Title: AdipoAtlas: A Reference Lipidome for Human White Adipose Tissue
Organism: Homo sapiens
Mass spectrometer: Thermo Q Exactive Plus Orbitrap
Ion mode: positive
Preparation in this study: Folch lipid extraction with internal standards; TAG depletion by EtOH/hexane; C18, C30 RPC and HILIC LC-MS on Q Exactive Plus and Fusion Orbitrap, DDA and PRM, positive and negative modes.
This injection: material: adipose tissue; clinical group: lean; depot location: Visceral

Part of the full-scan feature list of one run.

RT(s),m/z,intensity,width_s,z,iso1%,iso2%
94,504.309,3.7e5,9,-,-,-
94,520.304,3.2e5,6,-,-,-
94,514.821,2.8e5,18,-,-,-
94,527.297,2.3e5,16,-,-,-
94,506.318,2.2e5,15,-,-,-
94,498.829,2.2e5,6,-,-,-
94,477.323,5.7e5,20,-,-,-
95,211.133,8.2e5,8,-,-,-
95,171.065,3.1e5,10,-,-,-
95,214.095,2.9e5,17,-,-,-
95,214.085,2.8e5,22,-,-,-
95,315.816,2.3e5,3,-,-,-
96,498.328,3.6e5,18,-,-,-
96,171.102,3.2e5,5,-,-,-
96,152.082,2.5e5,9,-,-,-
96,175.098,3.5e5,9,-,-,-
96,575.396,3.3e5,16,-,-,-
96,229.120,2.9e5,3,-,-,-
96,477.359,2.3e5,10,-,-,-
97,480.335,2.0e6,11,2,62,-
97,521.257,2.0e6,20,1,23,-
97,434.824,1.9e6,12,-,-,-
97,744.511,1.4e6,26,2,85,-
97,165.114,1.4e6,3,-,-,-
97,350.196,9.9e5,23,-,-,-
97,505.390,8.8e5,12,1,22,-
97,922.631,6.9e5,10,-,-,-
97,194.140,5.9e5,8,-,-,-
97,744.555,5.9e5,12,-,-,-
97,627.535,5.4e5,17,1,47,-
97,743.542,4.7e5,12,-,-,-
97,206.140,4.7e5,4,-,-,-
97,786.564,3.6e5,9,1,56,-
97,300.281,3.6e5,11,-,-,-
97,544.333,3.4e5,20,-,-,-
97,188.093,3.2e5,21,-,-,-
97,537.231,3.2e5,12,-,-,-
97,369.218,3.2e5,16,-,-,-
97,851.613,3.0e5,10,-,-,-
97,533.887,2.7e5,6,-,-,-
97,213.149,2.4e5,33,-,-,-
97,158.093,2.4e5,14,-,-,-
97,425.809,2.3e5,11,-,-,-
97,150.103,2.2e5,7,-,-,-
97,463.343,1.7e6,13,-,-,-
97,427.314,1.3e6,11,2,41,-
97,758.526,9.2e5,26,2,82,-
97,548.874,8.5e5,13,-,-,-
97,504.382,7.4e5,10,2,47,-
97,446.260,7.3e5,47,-,-,-
97,562.388,7.2e5,15,-,-,-
97,270.218,4.2e5,12,-,-,-
97,323.473,3.4e5,12,-,-,-
97,603.535,3.3e5,13,1,46,-
97,788.581,3.3e5,5,-,-,-
97,760.549,2.8e5,8,-,-,-
97,662.360,2.5e5,11,-,-,-
97,151.076,2.5e5,7,-,-,-
97,214.001,2.5e5,4,-,-,-
98,477.824,2.9e5,32,-,-,-
98,577.519,2.2e5,12,-,-,-
98,167.129,9.7e5,6,-,-,-
98,208.156,3.1e5,17,-,-,-
98,181.145,2.6e5,10,-,-,-
98,221.151,2.4e5,8,-,-,-
99,432.295,3.4e5,8,-,-,-
99,300.299,3.4e5,9,-,-,-
99,533.385,3.3e5,11,-,-,-
99,245.096,2.2e5,12,-,-,-
99,453.210,9.9e5,10,1,21,-
99,470.852,4.0e5,11,-,-,-
99,520.879,3.5e5,10,-,-,-
99,432.265,3.3e5,6,-,-,-
99,456.317,2.8e5,15,-,-,-
99,214.039,2.8e5,5,-,-,-
100,171.102,3.6e5,4,-,-,-
100,481.339,3.4e5,9,-,-,-
100,353.232,3.2e5,8,-,-,-
100,507.365,3.1e5,8,-,-,-
100,201.112,2.6e5,10,-,-,-
100,527.367,2.2e5,4,-,-,-
100,746.015,2.2e5,17,-,-,-
100,163.098,1.5e6,5,-,-,-
100,415.254,1.1e6,10,1,19,-
100,218.212,3.6e5,17,-,-,-
100,227.104,2.8e5,12,-,-,-
101,151.098,1.8e6,5,-,-,-
101,780.539,1.2e6,16,2,86,-
101,491.374,8.5e5,11,2,53,-
101,178.109,8.3e5,7,-,-,-
101,470.351,7.6e5,12,1,21,-
101,278.186,7.5e5,7,-,-,-
101,176.093,6.2e5,5,-,-,-
101,795.057,6.2e5,15,2,53,-
101,190.109,5.9e5,7,-,-,-
101,430.961,3.2e5,9,3,72,-
101,233.151,2.7e5,23,-,-,-
101,164.093,2.3e5,21,-,-,-
101,548.372,1.5e6,15,-,-,-
101,506.362,1.4e6,11,-,-,-
101,499.336,9.9e5,24,2,55,-
101,463.845,9.6e5,12,2,37,-
101,520.377,5.6e5,11,1,19,-
101,460.312,5.1e5,7,-,-,-
101,562.890,4.5e5,16,2,48,-
101,904.591,3.8e5,16,-,-,-
101,588.360,3.7e5,16,-,-,-
101,808.065,3.6e5,14,-,-,-
101,182.032,3.5e5,28,-,-,-
101,320.243,3.5e5,6,-,-,-
101,730.495,3.3e5,10,-,-,-
101,184.063,3.2e5,18,-,-,-
101,244.227,2.6e5,19,-,-,-
101,462.365,2.6e5,6,-,-,-
101,768.029,2.5e5,22,-,-,-
101,1050.679,2.4e5,12,-,-,-
101,315.964,2.2e5,23,-,-,-
102,535.866,3.9e5,6,-,-,-
102,199.133,3.5e5,8,-,-,-
102,330.250,3.3e5,11,-,-,-
102,494.824,2.8e5,9,-,-,-
102,351.200,2.6e5,14,-,-,-
102,493.851,2.3e5,7,-,-,-
102,301.126,9.9e5,6,1,15,-
102,199.097,4.4e5,8,-,-,-
102,163.083,4.4e5,9,-,-,-
102,536.834,2.7e5,11,2,51,-
102,324.202,2.5e5,8,-,-,-
102,520.843,2.2e5,9,-,-,-
103,506.863,7.6e5,11,-,-,-
103,185.065,6.1e5,8,-,-,-
103,317.100,3.4e5,5,-,-,-
103,511.304,3.3e5,9,-,-,-
103,966.658,3.0e5,7,-,-,-
103,794.555,6.7e5,19,-,-,-
103,636.381,4.0e5,9,-,-,-
103,426.270,3.5e5,6,-,-,-
103,159.016,2.6e5,22,-,-,-
103,279.144,2.5e5,4,-,-,-
104,367.208,8.7e5,11,1,16,-
104,601.385,3.6e5,14,2,77,-
104,160.971,2.6e5,73,-,-,-
104,163.969,2.6e5,17,-,-,-
104,181.086,2.5e5,13,-,-,-
104,894.636,2.3e5,11,1,83,-
104,342.212,2.3e5,20,-,-,-
104,169.086,1.2e6,7,-,-,-
104,418.265,5.2e5,12,1,28,-
104,549.377,3.9e5,17,-,-,-
104,300.281,3.9e5,13,-,-,-
104,830.078,2.8e5,20,2,154,-
104,809.072,2.2e5,26,-,-,-
104,217.107,2.2e5,3,-,-,-
105,766.524,1.8e6,20,1,47,-
105,781.543,6.0e5,13,-,-,-
105,171.102,5.9e5,7,-,-,-
105,817.571,3.8e5,14,-,-,-
105,704.831,3.0e5,8,-,-,-
105,782.044,2.3e5,19,-,-,-
105,752.508,2.2e5,16,-,-,-
106,566.287,7.4e5,15,1,19,-
106,526.396,5.7e5,11,-,-,-
106,414.337,4.1e5,15,-,-,-
106,513.352,4.1e5,9,-,-,-
106,503.352,3.6e5,10,-,-,-
106,597.409,2.5e5,12,-,-,-
106,491.290,2.2e5,24,-,-,-
106,534.858,2.3e6,14,2,35,-
106,492.848,1.8e6,11,2,33,-
106,340.260,1.4e6,25,-,-,-
106,527.404,8.9e5,10,2,62,-
106,217.050,8.1e5,34,-,-,-
106,584.401,5.2e5,13,-,-,-
107,157.086,2.1e6,11,1,10,-
107,767.025,1.5e6,16,-,-,-
107,449.327,1.0e6,10,2,45,-
107,197.079,8.7e5,10,-,-,-
107,153.091,4.6e5,12,-,-,-
107,520.341,4.4e5,12,-,-,-
107,333.207,2.2e5,13,-,-,-
107,502.348,2.0e6,9,2,57,-
107,217.107,4.6e5,6,-,-,-
107,526.897,3.4e5,9,-,-,-
108,565.284,2.3e6,17,-,-,-
108,192.125,7.3e5,2,-,-,-
108,215.089,3.8e5,7,-,-,-
108,829.576,3.6e5,16,-,-,-
108,485.858,7.2e5,13,-,-,-
108,570.887,6.1e5,13,-,-,-
108,513.890,4.3e5,8,-,-,-
108,151.076,4.0e5,7,-,-,-
109,431.314,2.1e6,6,1,27,-
109,202.000,7.4e5,76,-,-,-
109,447.287,3.7e5,5,-,-,-
109,581.258,3.5e5,14,-,-,-
109,252.144,2.8e5,7,-,-,-
109,321.243,2.7e5,5,-,-,-
109,467.385,2.6e5,6,-,-,-
109,293.693,2.5e5,4,-,-,-
109,293.211,2.2e5,4,-,-,-
